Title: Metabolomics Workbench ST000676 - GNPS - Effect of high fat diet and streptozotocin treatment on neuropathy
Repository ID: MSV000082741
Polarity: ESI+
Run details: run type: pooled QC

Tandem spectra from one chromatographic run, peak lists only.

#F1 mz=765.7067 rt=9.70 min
m/z,relative abundance
492.4141,1.00
468.4142,0.91
578.5240,0.89
466.3973,0.67
467.4119,0.61
576.5100,0.58
491.4108,0.56
465.3935,0.39
550.4922,0.38
520.4474,0.31
604.5366,0.29
548.4762,0.28
577.5200,0.23
494.4281,0.19
575.5073,0.14
464.3827,0.13
549.4880,0.13
522.4645,0.12
547.4700,0.12
519.4436,0.11
493.4235,0.10
524.4754,0.10

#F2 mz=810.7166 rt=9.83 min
m/z,relative abundance
88.1125,1.00
551.5023,0.77
523.4741,0.25
184.0718,0.13
579.5373,0.08
775.6161,0.04
537.4484,0.04
808.1570,0.03
793.6981,0.02
579.5125,0.02
549.4734,0.02
537.4875,0.02

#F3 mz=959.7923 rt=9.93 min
m/z,relative abundance
959.7873,1.00
899.7002,0.12
901.7226,0.07
59.0622,0.04
874.6976,0.03
900.6584,0.01
942.6876,0.01
664.4695,0.01
599.4988,0.01
663.4498,0.01
915.6888,0.01
956.8031,0.01
597.4991,0.01
547.4762,0.01
798.6530,0.01

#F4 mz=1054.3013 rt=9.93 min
m/z,relative abundance
1054.2960,1.00
355.0690,0.17
429.0876,0.11
503.1053,0.10
281.0503,0.08
1037.2708,0.04
221.0834,0.04
577.1267,0.03
341.0167,0.03
295.1018,0.02
415.0349,0.02
369.1208,0.02
207.0307,0.01
147.0640,0.01
1021.2312,0.01
489.0529,0.01

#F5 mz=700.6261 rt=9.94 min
m/z,relative abundance
700.6315,1.00
367.3329,0.76
602.5174,0.31
385.3469,0.25
580.5454,0.21
403.3568,0.19
647.5694,0.08
201.1653,0.04
259.2388,0.04
159.1125,0.04
275.2686,0.04
369.3605,0.04
213.1638,0.03
213.1894,0.03
147.1124,0.03
109.0955,0.03
580.5173,0.03
369.3430,0.03
665.5477,0.02
231.2098,0.02
357.3080,0.02
255.2046,0.02

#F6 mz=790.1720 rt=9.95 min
m/z,relative abundance
551.4990,1.00
772.7549,0.42
523.4698,0.38
491.4111,0.35
490.5014,0.21
577.5213,0.21
573.4955,0.15
517.4353,0.15
601.5341,0.14
184.0702,0.12
493.4245,0.12
492.4987,0.12
607.5497,0.11
545.4749,0.10
519.4567,0.10
492.5153,0.08
549.4789,0.08
521.4624,0.07
495.4598,0.07
491.4404,0.07
135.0786,0.05
510.5283,0.05

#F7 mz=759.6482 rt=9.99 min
m/z,relative abundance
759.6460,1.00
184.0731,0.10
185.0758,0.01
503.4031,0.01
509.4390,0.01
531.4402,0.01
699.4872,0.01
559.4712,0.01
281.0535,0.01

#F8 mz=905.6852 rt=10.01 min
m/z,relative abundance
823.6724,1.00
888.8406,0.03
545.4440,0.01
888.6987,0.01
102.1263,0.01

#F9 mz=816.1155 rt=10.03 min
m/z,relative abundance
758.5762,1.00
518.5092,0.83
516.5087,0.77
184.0721,0.73
577.5327,0.63
519.4518,0.52
517.4085,0.48
781.6671,0.43
543.4413,0.42
799.6854,0.37
233.1865,0.35
519.4225,0.35
549.4892,0.32
521.4413,0.29
799.7147,0.29
577.5053,0.29
551.5055,0.26
575.4929,0.24
799.6563,0.24
205.1585,0.19
521.4671,0.19
523.4931,0.16

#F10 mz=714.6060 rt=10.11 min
m/z,relative abundance
369.3524,1.00
714.6033,0.78
367.3368,0.22
385.3502,0.17
243.2113,0.03
161.1332,0.03
147.1159,0.02
259.2380,0.02
579.4734,0.02
135.1145,0.02
233.2286,0.02
189.1650,0.02
213.1620,0.01
580.5120,0.01
245.2298,0.01
173.1314,0.01
219.2061,0.01
369.3884,0.01
247.2406,0.01
229.2009,0.01
165.1647,0.01
175.1551,0.01

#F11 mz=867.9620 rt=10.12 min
m/z,relative abundance
799.6740,1.00
88.1122,0.97
611.8794,0.88
563.7920,0.84
579.5193,0.70
578.5103,0.57
580.5251,0.54
612.8787,0.48
564.8024,0.47
565.8062,0.41
523.4827,0.40
523.4600,0.33
851.7331,0.30
89.1147,0.30
850.7463,0.28
580.5494,0.28
551.5013,0.27
564.8282,0.26
552.5029,0.24
554.5197,0.20
851.6587,0.20
837.6843,0.20

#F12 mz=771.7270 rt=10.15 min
m/z,relative abundance
497.4460,1.00
498.4516,0.75
496.4455,0.61
554.5139,0.55
525.4774,0.46
553.5104,0.45
526.4787,0.39
469.4100,0.23
524.4699,0.18
495.4392,0.16
470.4149,0.16
581.5460,0.13
552.5080,0.13
552.5250,0.12
468.4131,0.11
582.5593,0.09
582.5353,0.06
524.5062,0.06
184.0743,0.05
581.5207,0.03
526.5251,0.03

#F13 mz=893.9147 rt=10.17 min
m/z,relative abundance
825.6997,1.00
88.1120,0.78
828.6699,0.72
858.7131,0.64
606.5497,0.31
578.5226,0.29
577.5175,0.28
579.5279,0.24
876.7299,0.23
806.5743,0.20
89.1141,0.19
549.4967,0.19
575.5084,0.17
827.6848,0.16
605.5380,0.15
575.3911,0.14
846.6808,0.13
576.3852,0.13
604.5310,0.10
620.5361,0.10
580.5128,0.09
876.7752,0.09

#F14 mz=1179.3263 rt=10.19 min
m/z,relative abundance
1179.3260,1.00
901.7275,0.46
951.7599,0.09
69.0465,0.03
901.7952,0.02
901.6742,0.02
987.7529,0.02
751.5219,0.02
1119.7173,0.01
901.6497,0.01
350.3604,0.01
851.7099,0.01
350.3249,0.01

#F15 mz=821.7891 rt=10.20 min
m/z,relative abundance
548.4759,1.00
576.5074,0.93
524.4752,0.92
523.4724,0.70
547.4727,0.70
522.4606,0.68
575.5041,0.58
550.4922,0.51
521.4575,0.47
604.5398,0.35
549.4881,0.28
578.5224,0.26
804.7181,0.13
603.5361,0.12
577.5202,0.12
520.4462,0.09
819.1218,0.06
263.2373,0.06
519.4423,0.05
786.7050,0.04
264.2408,0.03
313.2750,0.03

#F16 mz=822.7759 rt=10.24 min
m/z,relative abundance
549.4804,1.00
577.5113,0.83
548.4756,0.78
524.4762,0.78
525.4785,0.75
523.4673,0.58
576.5073,0.54
522.4614,0.33
551.4954,0.30
547.4701,0.26
550.4887,0.24
579.5281,0.18
521.4538,0.17
605.5435,0.17
575.5040,0.13
578.5236,0.13
604.5430,0.10
805.7271,0.07
552.5049,0.07
520.4420,0.06
553.5139,0.05
820.1366,0.03

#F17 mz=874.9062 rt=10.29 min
m/z,relative abundance
857.7501,1.00
577.5090,0.92
576.5054,0.90
601.5095,0.86
600.5065,0.78
575.4992,0.68
574.4926,0.40
599.5042,0.33
603.5252,0.30
579.5255,0.29
578.5227,0.29
602.5228,0.25
839.7422,0.15
573.4890,0.14
871.9859,0.07
263.2361,0.07
264.2404,0.06
261.2214,0.04
262.2245,0.04
314.2779,0.04
856.7443,0.03
313.2737,0.03

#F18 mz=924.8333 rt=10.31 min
m/z,relative abundance
907.7684,1.00
627.5322,0.78
603.5270,0.53
577.5126,0.50
625.5137,0.46
602.5234,0.45
576.5076,0.44
578.5226,0.39
579.5244,0.35
601.5178,0.35
599.5021,0.28
651.5251,0.26
624.5060,0.25
604.5367,0.24
605.5416,0.24
650.5209,0.20
626.5231,0.20
575.5022,0.17
623.4982,0.13
889.7583,0.08
629.5452,0.07
921.8501,0.07

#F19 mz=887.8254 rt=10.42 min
m/z,relative abundance
590.5236,1.00
600.5069,0.67
870.7633,0.63
589.5189,0.53
588.5073,0.52
869.8580,0.35
602.5220,0.35
599.5043,0.30
587.5019,0.26
592.5391,0.23
601.5154,0.19
614.5231,0.13
591.5333,0.12
852.7571,0.08
564.5056,0.07
604.5380,0.06
576.5054,0.06
613.5230,0.05
628.5353,0.05
264.2674,0.04
884.9701,0.04
563.5085,0.04

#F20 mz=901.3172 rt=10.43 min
m/z,relative abundance
602.5235,1.00
601.5190,0.95
604.5381,0.53
603.5350,0.46
884.7757,0.27
579.5264,0.18
578.5231,0.14
883.7715,0.09
580.5318,0.08
627.5218,0.06
577.5183,0.05
600.5076,0.04
628.5343,0.04
626.5250,0.04
866.7625,0.03
339.2909,0.03
265.2523,0.02
898.9211,0.02
340.2927,0.02
263.2368,0.02
287.2372,0.02
575.5052,0.01

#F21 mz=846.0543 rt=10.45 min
m/z,relative abundance
549.4965,1.00
547.4825,0.72
573.4951,0.48
758.5628,0.26
551.5104,0.24
600.5251,0.23
828.7001,0.15
573.4668,0.14
575.5139,0.13
524.4688,0.12
829.7670,0.12
828.8077,0.12
828.8525,0.12
577.5058,0.10
577.5465,0.10
548.4801,0.09
265.2799,0.09
811.7314,0.08
574.4894,0.06
184.0690,0.05
369.3600,0.05
575.4895,0.05

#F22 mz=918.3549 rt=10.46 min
m/z,relative abundance
613.8920,1.00
918.3539,0.89
614.8998,0.34
612.8865,0.33
615.8954,0.04
915.4222,0.03
611.9348,0.03
611.8821,0.02
88.1131,0.02
615.5174,0.01

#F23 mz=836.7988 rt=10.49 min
m/z,relative abundance
563.5032,1.00
537.4880,0.82
577.5196,0.67
551.5046,0.22
549.4894,0.19
591.5353,0.13
565.5189,0.09
535.4728,0.03
819.7416,0.03
834.1025,0.02
523.4719,0.02
239.2356,0.01
265.2530,0.01

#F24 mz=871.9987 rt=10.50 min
m/z,relative abundance
575.5071,1.00
577.5175,0.65
854.7363,0.52
537.4922,0.51
599.5057,0.51
601.5267,0.33
855.7563,0.31
600.6161,0.31
574.5953,0.28
855.7321,0.25
550.4728,0.25
573.4869,0.23
598.4908,0.23
576.5062,0.22
599.5271,0.21
784.6025,0.20
600.4933,0.20
563.4813,0.19
574.5118,0.18
591.5535,0.18
574.4806,0.17
265.2600,0.15

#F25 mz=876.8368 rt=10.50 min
m/z,relative abundance
603.5258,1.00
577.5111,0.97
602.5230,0.91
576.5068,0.86
579.5254,0.86
578.5217,0.84
859.7673,0.43
575.5029,0.41
601.5198,0.37
605.5422,0.14
604.5398,0.12
841.7565,0.08
873.9974,0.07
263.2360,0.05
264.2403,0.05
574.4922,0.04
265.2502,0.04
313.2732,0.03
314.2778,0.03
340.2947,0.03
581.5362,0.03
580.5352,0.02

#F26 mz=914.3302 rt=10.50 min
m/z,relative abundance
914.3290,1.00
610.8749,0.49
609.8677,0.45
611.8802,0.39
612.8871,0.23
613.8933,0.10
608.8619,0.05
896.8718,0.04
895.8701,0.03
614.8989,0.01
911.4144,0.01
592.5376,0.01
264.2677,0.01

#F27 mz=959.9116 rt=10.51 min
m/z,relative abundance
102.1285,1.00
103.1312,0.15
88.1119,0.08
103.0862,0.04
60.0831,0.03
603.5255,0.03
59.0619,0.02

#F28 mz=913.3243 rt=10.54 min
m/z,relative abundance
913.3260,1.00
895.8714,0.24
609.8674,0.24
610.8743,0.20
608.8617,0.20
894.8636,0.16
611.8777,0.15
592.5398,0.13
591.5345,0.10
612.8865,0.07
896.7790,0.05
264.2686,0.04
614.6252,0.04
614.5228,0.03
613.8922,0.03
626.5256,0.03
615.6246,0.02
613.5206,0.02
625.5122,0.02
905.7580,0.02
607.8586,0.02
287.2383,0.01

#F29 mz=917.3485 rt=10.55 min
m/z,relative abundance
917.3484,1.00
612.8868,0.64
613.8940,0.44
611.8807,0.08
614.8978,0.04
914.4203,0.01

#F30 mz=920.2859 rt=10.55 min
m/z,relative abundance
615.8986,1.00
614.8965,0.87
613.8914,0.36
616.9058,0.04
612.8931,0.02
901.8687,0.02

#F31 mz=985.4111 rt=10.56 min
m/z,relative abundance
985.4161,1.00
102.1284,0.69
88.1129,0.19
103.1326,0.08
103.0875,0.04
903.7303,0.03
879.7456,0.03
968.7526,0.02

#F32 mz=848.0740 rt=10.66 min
m/z,relative abundance
575.5073,1.00
549.4891,0.85
551.5020,0.51
550.4868,0.44
547.4901,0.27
574.4930,0.21
830.7561,0.20
577.5095,0.15
602.5155,0.13
576.5055,0.13
573.4839,0.11
548.4774,0.11
547.4631,0.11
760.5923,0.11
550.5041,0.10
577.5334,0.07
601.5322,0.06
523.4780,0.05
574.4672,0.05
760.5612,0.04
603.5304,0.04
602.4921,0.04

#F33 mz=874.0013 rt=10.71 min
m/z,relative abundance
576.5084,1.00
575.5031,0.61
600.5099,0.55
856.7545,0.44
599.5108,0.33
577.5165,0.29
574.4882,0.21
601.5152,0.19
578.5200,0.15
602.5206,0.11
574.5959,0.10
591.5335,0.09
603.5428,0.08
601.5406,0.08
870.9542,0.08
573.4848,0.07
857.7560,0.06
369.3507,0.06
786.6016,0.06
856.8104,0.05
602.5419,0.05
600.6100,0.05

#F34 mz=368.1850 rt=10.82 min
m/z,relative abundance
88.1124,1.00
89.1162,0.45
90.1174,0.09
243.2178,0.03
323.3168,0.03
159.1185,0.02
215.1786,0.02
302.1443,0.02
199.9652,0.02
351.2501,0.02
102.1284,0.02
106.0783,0.01
160.1137,0.01
326.3006,0.01

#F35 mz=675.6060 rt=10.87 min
m/z,relative abundance
675.6122,1.00
640.6310,0.32
369.3516,0.22
360.3563,0.06
399.3146,0.06
387.3412,0.04
616.1844,0.03
640.4899,0.03
361.3500,0.02
616.1690,0.02
327.2495,0.02
549.4515,0.02
387.3168,0.02
309.2474,0.01
307.2774,0.01
287.2633,0.01
285.1638,0.01
615.1841,0.01
184.0764,0.01
397.3062,0.01
149.1273,0.01
133.1003,0.01

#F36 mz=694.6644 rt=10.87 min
m/z,relative abundance
370.3545,1.00
371.3585,0.67
579.5342,0.65
369.3513,0.43
161.1316,0.03
147.1159,0.02
677.6064,0.02
135.1160,0.02
288.2787,0.02
244.2167,0.01
407.2540,0.01
233.2249,0.01
259.2382,0.01
148.1204,0.01
243.2130,0.01
189.1626,0.01
216.1851,0.01
260.2477,0.01
234.2242,0.01
162.1369,0.01
220.2152,0.01
190.1647,0.01

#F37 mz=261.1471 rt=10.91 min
m/z,relative abundance
98.9774,1.00
142.0301,0.34
141.0100,0.29
139.9995,0.29
160.0307,0.24
99.9819,0.19

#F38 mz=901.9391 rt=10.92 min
m/z,relative abundance
602.5220,1.00
604.5385,0.70
601.5170,0.52
603.5356,0.42
602.6231,0.33
884.7854,0.27
600.5094,0.11
884.8730,0.11
866.7620,0.09
599.5042,0.08
628.5317,0.07
606.5563,0.05
884.9100,0.05
576.5099,0.04
252.2657,0.04
577.5143,0.04
786.6215,0.03
263.2329,0.03

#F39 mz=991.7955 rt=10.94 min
m/z,relative abundance
909.7856,1.00
991.7997,0.87
579.5392,0.12
871.7776,0.06
931.7959,0.06
931.7463,0.04
102.1293,0.04
873.7992,0.03
143.1155,0.03
974.7394,0.03
873.7559,0.03
866.7902,0.03
103.1299,0.02
974.7095,0.02
949.8109,0.02
369.3460,0.02
931.8444,0.01
873.7700,0.01
143.1504,0.01
988.6405,0.01
974.8386,0.01
903.8615,0.01

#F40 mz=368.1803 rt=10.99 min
m/z,relative abundance
88.1136,1.00
89.1154,0.40
90.1180,0.09
259.2456,0.05
351.2291,0.05
243.2056,0.04
147.1149,0.04
273.2581,0.03
161.1309,0.03
233.2259,0.03
351.3219,0.03
215.1818,0.03
333.2977,0.03
333.2764,0.03
175.1472,0.03
266.9789,0.03
323.3085,0.02
323.3161,0.02
308.0299,0.02
163.1470,0.02
102.1306,0.02
199.9584,0.02

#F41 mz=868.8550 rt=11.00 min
m/z,relative abundance
581.5413,1.00
580.5386,0.91
579.5353,0.30
866.0560,0.01
253.2526,0.01

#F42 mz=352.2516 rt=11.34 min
m/z,relative abundance
74.0974,1.00
352.2481,0.40
149.0177,0.01
335.1989,0.01
279.0989,0.01

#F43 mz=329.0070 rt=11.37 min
m/z,relative abundance
329.0046,1.00
98.9850,0.83
176.9915,0.60
174.9915,0.59
252.9924,0.43
269.1879,0.23
294.2112,0.20
311.2372,0.17
88.1121,0.15
253.0034,0.13
293.1893,0.12
246.9532,0.11
104.9892,0.10
89.1127,0.09
269.1995,0.08
250.9947,0.08
251.0103,0.08
102.1260,0.07
62.9645,0.06
312.2552,0.04
165.0079,0.03

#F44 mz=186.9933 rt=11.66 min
m/z,relative abundance
104.9923,1.00
186.9950,0.53
169.9673,0.19
127.9554,0.15
169.0877,0.07
145.0970,0.07
88.0215,0.06
151.0771,0.04
113.9738,0.03
123.0778,0.03
128.9535,0.03
88.1165,0.03
85.9456,0.03
145.9653,0.03
172.1006,0.02
54.9388,0.02
84.0812,0.02
127.1212,0.02
127.0742,0.02
79.0579,0.02
95.0839,0.02
113.9563,0.02

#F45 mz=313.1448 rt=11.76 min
m/z,relative abundance
149.0219,1.00
91.0539,0.80
313.1416,0.56
205.0843,0.33
269.0357,0.30
105.0280,0.22
239.0688,0.09
226.9933,0.07
187.0264,0.07
230.9353,0.06
195.0077,0.05
281.2488,0.05
295.2230,0.04
121.0249,0.04
296.2042,0.04
144.9849,0.04
253.0153,0.04
102.1297,0.03
170.1185,0.03
62.9834,0.03
80.9534,0.03
88.1140,0.02

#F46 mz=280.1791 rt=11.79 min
m/z,relative abundance
149.0230,1.00
150.0262,1.00
206.0893,0.15
205.0858,0.06
121.0282,0.05
122.0318,0.04
93.0340,0.01

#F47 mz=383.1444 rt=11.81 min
m/z,relative abundance
301.1409,1.00
383.1442,0.10
104.9918,0.01

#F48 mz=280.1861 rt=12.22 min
m/z,relative abundance
150.0264,1.00
149.0233,1.00
206.0896,0.15
205.0863,0.06
121.0284,0.05
122.0318,0.04
93.0342,0.01

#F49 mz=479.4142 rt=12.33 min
m/z,relative abundance
88.1125,1.00
89.1156,0.23
413.2668,0.01

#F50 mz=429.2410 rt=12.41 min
m/z,relative abundance
429.2412,1.00
165.0903,0.50
163.1109,0.09
205.1217,0.07
411.3589,0.05
177.0890,0.05
191.1039,0.05
149.0953,0.05
219.1380,0.05
289.2148,0.03
175.1116,0.03
383.3286,0.03
233.1555,0.03
401.3377,0.03
88.1126,0.03
187.1123,0.03
373.3211,0.02
371.1646,0.02
201.1251,0.02
368.9572,0.02
295.1901,0.02
359.2970,0.02
